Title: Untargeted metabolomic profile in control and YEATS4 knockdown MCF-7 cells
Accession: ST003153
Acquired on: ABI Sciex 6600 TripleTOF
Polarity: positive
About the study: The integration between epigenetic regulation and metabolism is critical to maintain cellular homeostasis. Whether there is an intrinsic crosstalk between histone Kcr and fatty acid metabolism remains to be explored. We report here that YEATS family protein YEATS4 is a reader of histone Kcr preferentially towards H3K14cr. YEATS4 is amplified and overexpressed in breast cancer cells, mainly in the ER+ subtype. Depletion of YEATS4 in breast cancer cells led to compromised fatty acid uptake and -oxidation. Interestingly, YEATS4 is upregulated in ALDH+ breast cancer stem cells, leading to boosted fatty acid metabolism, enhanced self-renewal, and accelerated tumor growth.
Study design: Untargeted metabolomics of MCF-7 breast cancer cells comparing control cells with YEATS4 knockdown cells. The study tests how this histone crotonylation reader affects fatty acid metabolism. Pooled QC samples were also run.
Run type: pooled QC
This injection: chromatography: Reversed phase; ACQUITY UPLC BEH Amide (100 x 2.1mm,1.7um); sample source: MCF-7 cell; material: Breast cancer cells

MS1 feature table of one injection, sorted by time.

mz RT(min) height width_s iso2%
276.841 5.02 8.3e3 10 -
258.001 5.02 6.6e3 7 -
478.760 5.02 2.9e3 10 -
295.960 5.02 1.8e3 10 -
156.047 5.02 1.5e3 9 -
596.702 5.02 1.5e3 10 -
286.116 5.03 9.5e3 3 -
614.687 5.03 3.7e3 12 -
227.038 5.03 2.7e3 3 -
468.748 5.03 2.4e3 8 -
208.020 5.03 2.4e3 5 -
648.679 5.03 2.1e3 7 -
850.381 5.03 2.0e3 3 -
345.937 5.03 2.0e3 6 -
218.950 5.03 2.0e3 7 -
912.597 5.03 2.0e3 9 -
394.918 5.03 2.0e3 9 -
536.176 5.03 1.8e3 5 -
533.702 5.03 1.7e3 7 -
848.607 5.03 1.6e3 8 -
846.619 5.03 1.6e3 8 -
574.745 5.05 6.7e3 8 -
179.988 5.05 6.1e3 3 -
672.726 5.05 6.0e3 7 -
291.984 5.05 5.9e3 4 -
289.970 5.05 5.5e3 5 -
389.964 5.05 5.3e3 4 -
387.950 5.05 5.1e3 5 -
225.978 5.05 4.7e3 5 -
674.708 5.05 4.7e3 9 -
772.695 5.05 3.9e3 6 -
864.362 5.05 3.6e3 3 -
906.650 5.05 3.5e3 6 -
968.659 5.05 2.4e3 6 -
196.002 5.05 2.2e3 6 -
571.796 5.05 2.2e3 5 -
661.699 5.05 2.1e3 4 -
870.682 5.05 2.0e3 5 -
872.655 5.05 1.9e3 7 -
316.932 5.05 1.8e3 5 -
391.966 5.05 1.7e3 3 -
813.633 5.05 1.7e3 3 -
490.901 5.05 1.7e3 5 -
791.681 5.05 1.7e3 5 -
347.952 5.05 1.6e3 5 -
293.984 5.05 1.6e3 4 -
323.959 5.05 1.6e3 4 -
583.912 5.05 1.6e3 3 -
680.681 5.05 1.6e3 8 -
1010.576 5.05 1.5e3 7 -
427.886 5.05 1.5e3 5 -
1166.598 5.05 1.5e3 5 -
841.655 5.05 1.4e3 5 -
292.892 5.06 1.5e4 5 -
428.812 5.06 1.2e4 6 -
626.848 5.06 9.9e3 4 -
666.785 5.06 9.2e3 4 -
430.886 5.06 9.2e3 3 41
668.770 5.06 8.9e3 4 -
194.911 5.06 8.1e3 5 -
670.755 5.06 8.0e3 4 -
510.760 5.06 7.8e3 7 -
608.741 5.06 7.7e3 5 84
474.799 5.06 7.6e3 3 -
392.920 5.06 7.5e3 8 -
526.792 5.06 7.2e3 5 -
768.736 5.06 6.3e3 4 -
808.671 5.06 6.3e3 4 -
584.835 5.06 6.3e3 4 -
766.752 5.06 5.5e3 4 -
770.718 5.06 5.4e3 5 -
96.930 5.06 5.3e3 9 -
708.709 5.06 5.2e3 5 -
806.690 5.06 4.8e3 4 -
706.722 5.06 4.5e3 4 -
764.765 5.06 3.9e3 4 -
712.675 5.06 3.5e3 5 -
586.835 5.06 3.5e3 4 -
488.854 5.06 3.2e3 4 -
964.693 5.06 3.2e3 4 -
336.902 5.06 3.0e3 4 -
966.674 5.06 2.9e3 4 -
630.810 5.06 2.9e3 5 -
611.721 5.06 2.6e3 4 -
1066.642 5.06 2.6e3 4 -
804.702 5.06 2.5e3 4 -
904.669 5.06 2.5e3 4 -
388.874 5.06 2.4e3 4 -
1008.604 5.06 2.4e3 5 -
1068.621 5.06 2.4e3 6 -
970.643 5.06 2.2e3 4 -
962.717 5.06 2.2e3 4 -
375.949 5.06 2.2e3 3 -
740.704 5.06 2.1e3 4 -
660.707 5.06 2.1e3 6 -
864.732 5.06 2.1e3 4 -
868.699 5.06 2.1e3 6 -
722.754 5.06 2.0e3 4 -
1004.634 5.06 2.0e3 5 -
1062.681 5.06 1.9e3 4 -
